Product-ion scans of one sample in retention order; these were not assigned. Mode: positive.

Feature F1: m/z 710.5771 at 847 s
693.670 197
692.598 999
675.625 42
674.562 99
596.610 22
578.634 45
534.516 23
516.566 104
493.423 26
439.251 20

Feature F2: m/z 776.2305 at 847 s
733.643 37
512.357 47
500.392 45
185.077 83
184.073 999

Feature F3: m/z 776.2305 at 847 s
759.492 38
758.616 839
757.649 999
747.686 34
741.025 633
739.591 164
733.701 49
731.681 35
708.543 43
707.457 33
519.094 112
512.358 48
503.107 419
500.406 40
445.071 180
429.043 201
389.069 34
371.048 229
355.049 123
296.945 57
280.966 110
184.034 106

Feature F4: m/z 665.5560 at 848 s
665.564 250
648.503 91
647.558 575
646.783 51
637.500 34
629.518 68
609.510 59
597.401 55
580.453 91
552.442 207
534.482 226
480.435 39
467.111 34
466.371 999
463.412 65
449.359 57
401.334 121
384.316 86
313.202 89
267.194 28
245.145 38
200.072 76

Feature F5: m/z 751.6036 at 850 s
751.614 568
734.683 85
733.556 999
732.660 202
723.712 50
719.669 48
716.704 42
715.637 144
714.826 27
706.573 30
705.696 34
695.324 39
694.200 49
693.492 794
691.735 47
683.476 50
639.608 30
485.339 32
474.510 27
441.368 32
423.372 27
245.119 37

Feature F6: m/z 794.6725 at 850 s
776.622 24
730.630 21
318.301 60
300.289 62
184.073 140
177.055 50
150.076 21
132.102 23
102.127 999

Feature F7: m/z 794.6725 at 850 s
778.373 21
777.494 73
776.655 999
762.687 37
759.624 28
758.694 113
749.564 21
748.679 120
736.682 40
734.749 47
733.548 22
712.803 22
693.696 107
692.872 34
681.515 22
382.423 23

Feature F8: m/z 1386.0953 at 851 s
1367.969 362
1350.251 67
1318.265 57
1205.948 44
1191.143 34
1160.211 24
1043.879 35
1039.951 35
993.445 25
988.191 40
853.697 40
831.850 38
799.042 36
779.739 23
759.686 22
728.592 27
693.614 999
675.613 38
580.606 37
522.671 41
449.463 105
421.409 30

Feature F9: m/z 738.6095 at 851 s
720.642 31
719.630 70
534.463 59
467.384 97
466.399 129
463.388 45
449.373 740
435.395 32
427.290 55
421.378 539
403.369 45
381.318 33
380.316 118
336.289 60
314.208 28
245.186 999
231.170 44
227.175 230
200.164 115
199.180 333
184.073 94
132.102 161

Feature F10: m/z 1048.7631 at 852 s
1031.806 26
1030.826 407
1030.211 30
1012.765 23
935.883 21
917.835 45
899.683 25
645.460 40
627.426 999
609.411 438
591.460 32
558.482 42

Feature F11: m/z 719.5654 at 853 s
701.600 97
700.775 29
691.509 41
607.124 23
606.440 999
588.447 141
578.539 30
493.336 27
475.410 84
358.253 67
245.128 107
227.108 25

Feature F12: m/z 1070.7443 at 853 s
1052.814 430
1034.956 27
1026.830 26
958.798 24
957.745 21
905.762 73
887.721 30
679.508 33
675.452 349
661.431 999
657.454 132
643.461 412
625.482 44
606.372 24
592.403 45

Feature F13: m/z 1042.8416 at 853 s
1042.830 999
1025.781 115
1024.782 566
1024.048 70
1016.028 34
1010.529 33
1007.790 29
1006.707 98
1000.775 28
997.739 26
982.915 25
974.001 35
972.795 44
943.959 26
910.830 24
896.757 24
878.585 29
765.256 32
764.391 37
712.559 23
654.695 23
496.529 23

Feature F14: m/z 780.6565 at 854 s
762.626 578
721.918 107
702.597 105
540.178 98
537.194 95
516.384 206
516.182 97
500.393 377
498.960 95
497.290 110
449.375 163
387.824 98
312.295 101
245.185 273
234.052 166
199.183 128
184.073 999
168.975 98
134.127 107
97.966 93
95.085 123

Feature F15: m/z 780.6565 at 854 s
763.473 89
762.637 999
752.674 30
748.735 23
745.631 28
744.636 115
736.606 25
722.689 44
720.794 28
694.532 23
693.594 572
692.009 23
639.552 135
516.525 24
498.443 21
410.347 25
409.436 27
245.167 32

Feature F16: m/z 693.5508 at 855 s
675.518 49
665.690 31
580.517 999
579.681 73
562.457 149
467.339 28
449.377 89
358.248 97
245.150 156
227.111 24

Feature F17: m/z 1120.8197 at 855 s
1102.927 999

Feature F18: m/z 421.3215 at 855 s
404.323 30
403.390 999
402.441 31
393.428 114
385.369 127
375.310 57
365.274 40
337.321 29
324.404 41
295.167 98
294.160 66
293.225 31
277.119 201
276.194 149
275.275 73
217.153 92
157.074 28
155.064 54
149.026 41
128.096 92
127.047 107
85.121 40

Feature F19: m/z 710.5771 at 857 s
693.584 113
692.633 999
691.857 74
675.511 29
674.544 96
516.524 53

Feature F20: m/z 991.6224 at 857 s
974.636 52
973.757 678
972.768 144
963.725 717
955.833 48
920.719 857
920.089 101
902.627 329
844.622 51
807.531 347
789.610 311
788.920 50
660.470 240
642.504 343
571.413 64
513.313 999
497.434 80
495.304 78
479.408 142
424.224 209
311.154 192
283.164 103

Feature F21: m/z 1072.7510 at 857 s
1054.736 577
934.566 516
776.560 406
727.176 368
668.552 796
645.383 568
644.375 697
622.103 358
593.469 533
577.596 424
566.472 706
565.480 601
528.025 427
497.057 375
480.382 999
383.384 467
248.970 485
248.894 342
132.102 726

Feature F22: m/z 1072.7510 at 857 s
1054.791 767
1040.735 59
1036.897 39
907.873 49
889.707 28
681.585 37
677.491 72
676.511 72
675.600 36
663.454 862
662.468 999
661.493 434
659.465 36
658.445 47
645.456 332
644.462 464
643.410 252
627.449 55
626.512 34
594.452 42
593.430 51
592.451 50

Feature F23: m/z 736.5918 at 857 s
718.641 47
718.541 142
717.546 87
690.472 999
689.470 42
634.409 90
498.378 241
497.367 64
480.370 45
475.382 143
474.378 144
456.364 59
440.396 37
439.389 187
381.319 152
380.316 742
236.149 64
184.073 132
164.093 65
123.116 42
116.070 150
109.101 48

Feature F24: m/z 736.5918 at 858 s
719.578 227
718.599 999
717.630 376
708.538 36
701.575 46
700.616 116
699.727 37
692.591 28
691.618 34
690.540 285
689.539 128
677.591 30
676.574 29
668.478 31
577.666 32
498.399 68
480.527 29
475.484 34
474.383 50
439.424 50
381.322 47
380.305 128

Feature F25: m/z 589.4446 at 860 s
572.546 23
571.542 545
570.580 274
553.528 46
543.596 20
521.387 38
475.449 24
395.333 28
352.268 73
350.273 29
334.265 23
177.019 999
144.973 117

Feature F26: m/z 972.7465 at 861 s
955.864 226
954.847 999
954.063 194

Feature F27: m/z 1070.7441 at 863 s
1070.734 999
644.452 131
643.380 455
625.370 334
615.376 118
597.366 118
592.467 179
564.473 475
530.289 104
512.291 107
479.383 461
447.264 105
410.360 203
383.229 114
382.367 229
330.182 100
314.206 120
296.198 210
215.141 168
201.123 183
197.128 108
187.144 202

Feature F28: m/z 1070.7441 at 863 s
1052.889 427
1043.001 27
905.777 43
887.801 33
679.587 31
675.525 57
662.529 33
661.423 999
657.480 21
647.382 56
643.421 455
629.464 21
625.374 65
592.484 56

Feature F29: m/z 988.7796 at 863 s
970.868 168
699.647 432
698.679 999

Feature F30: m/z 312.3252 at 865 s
306.038 104
297.692 46
295.313 318
294.227 999
285.139 56
284.211 113
282.176 62
270.179 49
266.255 49
256.185 67
254.213 93
252.208 52
251.267 98
239.117 154
228.213 101
200.195 55
177.143 45
153.122 48
151.089 58
144.158 56
133.036 77
71.044 74

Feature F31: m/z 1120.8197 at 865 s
1102.933 999
627.567 517

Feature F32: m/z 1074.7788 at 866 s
1056.829 138
1042.846 54
1038.831 109
984.839 23
970.815 20
942.797 224
928.750 45
786.678 86
770.680 25
768.675 44
750.683 120
732.667 24
718.685 32
654.639 999
622.640 120

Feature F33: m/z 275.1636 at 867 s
257.174 999
247.121 110
239.186 95
233.133 41
229.128 90
219.130 314
215.137 177
211.082 71
205.062 55
203.051 64
191.218 99
189.131 107
183.082 44
179.121 92
175.098 77
163.084 119
151.175 45
149.150 140
147.021 72
145.175 44
137.166 58
125.115 44

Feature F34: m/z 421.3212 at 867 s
404.347 47
403.371 999
402.273 32
393.414 57
389.435 52
385.333 218
375.372 37
365.249 43
363.419 42
337.275 30
323.293 30
319.328 39
295.174 68
294.108 41
277.084 306
276.099 260
275.034 116
157.071 39
150.061 39
149.068 52
128.121 95
127.106 140

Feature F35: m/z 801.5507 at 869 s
783.656 63
765.658 24
655.584 37
563.435 120
562.431 63
545.420 27
544.422 21
475.385 34
474.378 32
456.366 22
236.150 22
185.077 118
184.073 999

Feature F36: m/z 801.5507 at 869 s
784.565 114
783.663 999
782.892 97
773.652 26
769.588 47
765.675 142
765.030 29
757.549 25
755.626 21
747.776 24
745.325 29
733.529 62
729.685 27
727.482 21
699.551 29
655.597 54
623.612 23
563.501 128
562.516 77
545.460 40
219.066 259
184.025 63

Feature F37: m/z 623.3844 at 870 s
567.323 229
511.260 999
455.198 617
399.135 93

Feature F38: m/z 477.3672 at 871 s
460.339 67
459.440 999
458.736 111
449.516 35
445.322 79
441.448 122
435.365 22
431.384 36
421.433 43
417.361 27
413.365 27
407.298 26
395.344 32
393.128 39

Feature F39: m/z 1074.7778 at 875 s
1056.860 127
1042.885 62
1038.850 110
984.846 30
942.816 238
928.763 39
786.689 106
770.703 22
768.779 52
750.695 108
732.677 23
718.742 25
654.668 999
622.655 123

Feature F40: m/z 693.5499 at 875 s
676.562 26
675.622 303
674.687 77
665.614 28
657.676 33
594.545 24
581.353 24
580.482 999
562.501 212
467.440 22
449.396 108
358.257 138
245.157 157
231.136 21
227.131 34

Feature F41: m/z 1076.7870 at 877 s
1058.843 336
1058.052 44
1044.648 152
1040.850 238
986.854 54
972.807 41
944.822 384
943.850 113
930.760 61
788.687 119
787.671 71
770.738 70
752.669 131
751.681 79
734.692 45
657.383 37
656.629 999
655.643 968
654.671 369
624.641 133
623.660 124
622.625 57

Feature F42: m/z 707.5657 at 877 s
689.643 234
688.677 69
679.674 48
671.671 29
639.388 25
594.583 999
593.964 125
576.513 153
566.581 29
481.438 26
463.436 88
358.264 83
245.180 121
227.159 29

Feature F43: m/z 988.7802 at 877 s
970.906 999
969.936 218
699.691 332
698.657 720

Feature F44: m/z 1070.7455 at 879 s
1052.825 335
905.689 45
895.847 38
887.758 32
679.519 25
661.474 999
647.477 65
643.433 427
633.450 22
625.471 38
592.497 60

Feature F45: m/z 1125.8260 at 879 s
1108.980 43
1107.894 999
1097.821 69
1093.893 96
1089.793 205
1081.926 50
1080.995 62
1067.816 40
1065.812 40
1049.780 44
980.763 65
913.484 43
847.584 68
701.413 39
683.536 54
676.541 37
662.482 71
661.411 87
644.521 114
643.518 96
625.738 38
457.483 37

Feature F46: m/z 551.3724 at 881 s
534.280 67
533.430 819
532.562 268
515.473 72
495.300 635
483.312 999
482.480 93
481.324 43
479.350 44
465.367 45
463.317 52
427.265 99
425.256 411
415.167 69
411.406 52
395.410 29
361.251 54
359.287 34
347.127 246
293.113 43
291.172 55
279.113 31

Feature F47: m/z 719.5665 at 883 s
702.523 27
701.590 313
700.634 86
691.636 40
683.618 44
651.561 22
620.562 23
607.136 31
606.472 999
605.092 23
588.534 192
587.910 21
578.578 21
493.450 37
475.389 147
409.347 29
358.242 140
245.132 196
227.117 39

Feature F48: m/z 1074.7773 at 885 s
1056.826 170
1042.815 65
1038.802 104
984.851 28
942.807 217
928.842 34
786.686 92
770.745 23
768.684 46
750.769 105
732.731 26
718.734 32
654.638 999
622.635 120

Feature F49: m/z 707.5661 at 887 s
689.620 116
679.702 34
594.505 999
593.107 26
576.526 124
481.397 27
463.482 90
358.297 99
245.139 141
227.121 28

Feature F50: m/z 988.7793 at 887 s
988.778 999
143.070 22
111.044 6

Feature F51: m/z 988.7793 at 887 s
970.822 999

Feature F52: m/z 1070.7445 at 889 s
1052.749 330
1011.871 28
905.739 36
887.728 50
679.471 25
662.370 26
661.387 999
647.338 123
643.399 451
629.373 58
625.485 20
592.454 54

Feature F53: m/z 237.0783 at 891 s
234.253 32
222.964 24
219.105 999
218.206 26
209.114 72
201.127 139
194.982 152
191.182 172
177.219 47
173.183 40
167.037 29
163.073 36
159.150 31
153.197 60
149.158 35
141.091 55
135.041 32
133.055 131
127.140 40
104.977 23

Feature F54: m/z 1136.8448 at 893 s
1136.948 736
1136.164 999

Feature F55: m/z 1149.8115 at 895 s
1132.486 59
1131.821 999
1118.061 48
1113.866 146
1081.868 58
1065.790 35
1063.693 36
1012.806 57
1000.867 70
982.059 35
975.696 35
974.704 38
973.618 33
871.579 57
682.359 32
646.546 40
628.495 84
627.526 60
624.677 35
610.477 46
609.457 77
592.494 32

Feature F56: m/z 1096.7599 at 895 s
1078.794 281
931.720 38
913.772 28
750.659 44
679.491 20
675.492 21
662.243 20
661.414 999
643.388 459
625.378 51
592.400 46

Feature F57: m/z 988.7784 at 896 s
988.776 999
143.070 25
115.075 6
111.044 6

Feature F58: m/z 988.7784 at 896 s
970.943 999

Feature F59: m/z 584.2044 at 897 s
566.598 146
565.475 77
541.444 20
535.159 999
534.332 103
533.186 22
487.399 24
373.139 44
313.051 25
239.054 110
238.047 54
237.051 174

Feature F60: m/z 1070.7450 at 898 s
1052.859 257
1011.886 21
905.717 40
665.581 28
661.411 59
647.438 999
643.403 22
629.448 414
611.417 38
578.419 57

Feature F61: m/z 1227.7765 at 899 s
1209.881 244
1195.873 29
1192.135 43
1099.778 999
1098.763 42
953.558 37
952.616 686
861.787 41
850.947 30
839.595 179
838.602 35
826.589 411
713.548 106
698.549 26
692.615 55
536.400 85

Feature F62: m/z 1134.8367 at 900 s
1134.989 999
1134.249 100

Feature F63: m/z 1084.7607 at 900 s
1084.774 512
1066.838 429
1052.700 39
1048.857 65
1041.023 22
937.809 22
919.724 61
806.495 27
693.543 22
689.479 123
675.513 359
671.450 67
661.393 999
657.395 125
647.380 39
643.418 238
606.492 40

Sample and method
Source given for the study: soil microbial community
Acquired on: LTQ Orbitrap Velos Pro
Study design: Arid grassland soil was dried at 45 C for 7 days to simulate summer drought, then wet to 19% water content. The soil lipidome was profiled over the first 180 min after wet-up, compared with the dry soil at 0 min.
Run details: treatment: dry soil, no rewetting; method: LC-MS/MS positive mode, reversed-phase lipidomics; material: arid grassland soil; time: 0 min after wet-up
Data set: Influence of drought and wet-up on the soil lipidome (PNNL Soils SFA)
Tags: soil lipidomics, drought, wet-up
Accession: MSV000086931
